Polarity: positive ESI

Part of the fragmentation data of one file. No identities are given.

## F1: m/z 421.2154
mz,intensity
55.0541,13
59.0490,15
73.0464,100
75.0258,49
89.0411,46
105.0727,12
112.0388,12
116.0519,13
117.0365,12
117.0718,19
147.0647,19
161.0619,23
186.0564,16
202.0877,15

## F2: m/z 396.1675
mz,intensity
73.0465,43
75.0257,7
99.0370,5
380.1373,100
381.1389,24
382.1363,9
396.1675,50

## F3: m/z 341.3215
mz,intensity
85.1007,26
89.0411,5
91.0570,62
97.1008,68
98.1041,5
99.1163,4
103.0568,24
111.1163,39
119.0878,7
125.1317,15
139.1472,4
327.3061,100
328.3092,22
341.3215,20

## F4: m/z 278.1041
mz,intensity
88.0210,48
90.0367,100
91.0563,10
100.0208,54
102.0365,9
103.0209,11
116.0521,8
118.0674,17
128.0879,14
162.0755,10
190.0707,8
206.0654,15
208.0809,7
278.1041,13

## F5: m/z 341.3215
mz,intensity
55.0540,24
57.0696,57
69.0696,38
71.0852,40
73.0464,87
75.0257,40
83.0852,47
85.1007,26
91.0570,62
97.1008,68
103.0568,24
111.1163,39
327.3061,100
328.3092,22

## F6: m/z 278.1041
mz,intensity
56.0491,33
58.0649,10
61.0104,27
73.0464,79
75.0257,57
88.0210,48
90.0367,100
91.0563,10
100.0208,54
103.0209,11
118.0674,17
128.0879,14
206.0654,15
278.1041,13

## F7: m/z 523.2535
mz,intensity
189.0753,32
191.0909,21
205.1065,61
217.1064,14
231.1220,48
255.1219,18
305.1403,18
307.1561,51
308.1573,13
319.1561,35
345.1719,100
346.1732,27
419.1906,34
420.1911,13

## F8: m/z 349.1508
mz,intensity
130.0645,100
131.0680,6
144.0799,4
147.0647,7
216.0998,5
232.1138,22
259.1006,6
260.1087,53
261.1110,9
288.1391,5
306.1324,12
334.1268,15

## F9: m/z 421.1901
mz,intensity
147.0651,4
202.1037,100
203.1064,14
304.1533,6
332.1480,24
333.1499,6
406.1668,9
421.1901,5

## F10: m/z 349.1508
mz,intensity
73.0465,26
75.0257,8
130.0645,100
131.0680,6
144.0799,4
147.0647,7
216.0998,5
232.1138,22
259.1006,6
260.1087,53
261.1110,9
288.1391,5
306.1324,12
334.1268,15

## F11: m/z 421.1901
mz,intensity
73.0465,36
75.0258,6
147.0651,4
202.1037,100
203.1064,14
304.1533,6
332.1480,24
333.1499,6
406.1668,9
421.1901,5

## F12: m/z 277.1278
mz,intensity
132.0474,11
133.0133,8
175.0413,10
188.0960,8
189.0928,31
190.0936,5
207.0308,5
221.0834,90
222.0843,17
223.0814,10
262.1148,22
263.1109,100
264.1124,21
265.1081,10

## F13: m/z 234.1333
mz,intensity
116.0888,4
117.0728,28
144.0834,6
146.0808,5
147.0652,21
188.0915,8
189.0987,7
190.1066,5
191.0914,17
218.1021,100
219.1034,15
220.0999,5
234.1333,86

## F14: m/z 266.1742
mz,intensity
91.0542,6
105.0696,6
174.1123,100
175.1130,12
176.1095,6
250.1432,43
251.1445,7

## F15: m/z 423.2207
mz,intensity
103.0572,13
117.0363,6
129.0727,100
130.0746,8
147.0651,19
149.0443,5
189.0755,17
191.0909,4
203.0910,15
204.0958,4
205.1067,24
217.1066,16
243.1223,18
317.1409,4

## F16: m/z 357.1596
mz,intensity
99.0369,31
100.0212,54
100.0573,21
115.0673,33
115.0928,23
133.1005,15
155.0267,36
171.0765,100
172.0760,15
187.1071,67
188.1070,15
243.0973,61
245.1110,15
341.1262,37

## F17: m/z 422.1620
mz,intensity
406.1309,100
407.1327,31
422.1620,6

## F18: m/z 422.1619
mz,intensity
406.1311,100
407.1327,30
408.1295,10
422.1619,37

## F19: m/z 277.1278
mz,intensity
73.0466,97
75.0258,8
132.0474,11
133.0133,8
175.0413,10
188.0960,8
189.0928,31
221.0834,90
222.0843,17
223.0814,10
262.1148,22
263.1109,100
264.1124,21
265.1081,10

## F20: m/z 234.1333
mz,intensity
73.0467,60
75.0260,35
117.0728,28
144.0834,6
146.0808,5
147.0652,21
188.0915,8
189.0987,7
190.1066,5
191.0914,17
218.1021,100
219.1034,15
220.0999,5
234.1333,86

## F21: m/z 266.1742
mz,intensity
59.0311,4
73.0466,13
91.0542,6
105.0696,6
174.1123,100
175.1130,12
176.1095,6
250.1432,43
251.1445,7

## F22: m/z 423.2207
mz,intensity
73.0467,73
75.0260,13
103.0572,13
117.0363,6
129.0727,100
130.0746,8
147.0651,19
149.0443,5
189.0755,17
203.0910,15
205.1067,24
217.1066,16
243.1223,18
317.1409,4

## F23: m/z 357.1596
mz,intensity
55.0541,22
57.0698,75
59.0489,26
71.0854,72
73.0468,100
99.0369,26
100.0212,46
115.0673,28
115.0928,20
155.0267,30
171.0765,85
187.1071,56
243.0973,52
341.1262,31

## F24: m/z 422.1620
mz,intensity
73.0467,58
75.0259,7
406.1309,100
407.1327,31
422.1620,6

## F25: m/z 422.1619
mz,intensity
73.0467,56
75.0260,10
406.1311,100
407.1327,30
408.1295,10
422.1619,37

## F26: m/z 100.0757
mz,intensity
98.0601,1
100.0757,100

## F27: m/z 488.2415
mz,intensity
91.0559,12
93.0704,12
100.0583,9
109.1011,44
116.0286,13
117.0367,100
123.1161,15
129.0368,24
131.0355,11
137.1314,13
147.0671,9
161.1292,10
370.1980,13
488.2415,12

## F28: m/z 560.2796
mz,intensity
100.0578,5
116.0288,5
117.0365,30
147.0654,6
211.1250,6
328.1610,5
341.1703,100
342.1722,23
343.1692,8
544.2492,11
545.2501,5
560.2796,10

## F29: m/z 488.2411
mz,intensity
88.0757,33
95.0604,43
96.0801,24
129.0366,26
132.0468,20
148.0790,29
155.0995,39
229.1189,21
257.1138,20
273.1428,27
313.1761,100
314.1756,21
472.2094,33
488.2411,43

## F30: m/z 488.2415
mz,intensity
55.0543,28
56.0622,24
57.0700,24
58.0648,13
61.0282,12
69.0699,12
70.0775,12
73.0467,100
75.0260,99
79.0794,12
109.1011,32
117.0367,73
123.1161,11
129.0368,18

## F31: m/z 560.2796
mz,intensity
73.0469,72
74.0467,5
75.0261,31
100.0578,5
116.0288,5
117.0365,30
147.0654,6
211.1250,6
341.1703,100
342.1722,23
343.1692,8
544.2492,11
545.2501,5
560.2796,10

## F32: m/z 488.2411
mz,intensity
55.0179,10
58.0652,14
71.0486,14
73.0469,100
75.0262,48
83.0602,18
83.0853,16
88.0757,10
95.0604,13
148.0790,9
155.0995,12
313.1761,32
472.2094,10
488.2411,14

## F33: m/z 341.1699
mz,intensity
137.1318,26
178.0667,44
180.0830,45
194.0975,99
195.1019,61
196.1107,38
223.1254,100
224.1255,32
233.1091,26
236.1265,22
324.1424,41
325.1375,76
326.1387,28
341.1699,97

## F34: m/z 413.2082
mz,intensity
91.0559,27
178.0672,48
180.0832,26
194.0991,54
195.1058,28
223.1249,25
266.1364,100
267.1452,44
268.1459,23
295.1641,45
396.1847,26
397.1789,85
398.1782,33
413.2082,100

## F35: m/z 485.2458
mz,intensity
91.0554,14
100.0572,11
147.0657,20
178.0672,16
218.1013,100
219.1040,16
220.0993,11
266.1376,40
267.1438,21
367.2020,10
397.1768,10
469.2166,42
470.2177,16
485.2458,28

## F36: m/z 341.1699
mz,intensity
56.0618,9
73.0465,100
74.0418,13
75.0259,91
76.0261,11
81.0695,13
178.0667,11
180.0830,11
194.0975,24
195.1019,15
223.1254,24
324.1424,10
325.1375,19
341.1699,24

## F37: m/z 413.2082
mz,intensity
58.0650,5
59.0488,5
69.0696,5
73.0465,100
74.0418,14
75.0258,65
178.0672,8
194.0991,9
266.1364,17
267.1452,8
295.1641,8
397.1789,14
398.1782,6
413.2082,17

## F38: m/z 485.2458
mz,intensity
59.0489,4
73.0465,100
74.0434,12
75.0258,47
91.0554,5
147.0657,7
178.0672,6
218.1013,36
219.1040,6
266.1376,14
267.1438,8
469.2166,15
470.2177,6
485.2458,10

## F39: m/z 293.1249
mz,intensity
100.0578,42
128.0515,11
147.0651,23
151.0572,10
167.0867,10
179.0510,14
179.0881,11
195.0822,72
196.0848,11
204.0822,23
267.1216,100
268.1235,23
278.1016,26
293.1249,11

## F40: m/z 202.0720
mz,intensity
102.0365,7
108.0249,6
128.0310,100
174.0761,6
202.0720,7

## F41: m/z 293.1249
mz,intensity
73.0466,100
75.0258,16
84.0258,7
100.0578,24
128.0515,7
147.0651,13
179.0510,8
195.0822,42
196.0848,7
204.0822,13
267.1216,58
268.1235,13
278.1016,15
293.1249,7

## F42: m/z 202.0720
mz,intensity
53.0384,4
56.0619,7
58.0288,7
69.0697,5
73.0465,7
102.0365,7
108.0249,6
128.0310,100
174.0761,6
202.0720,7
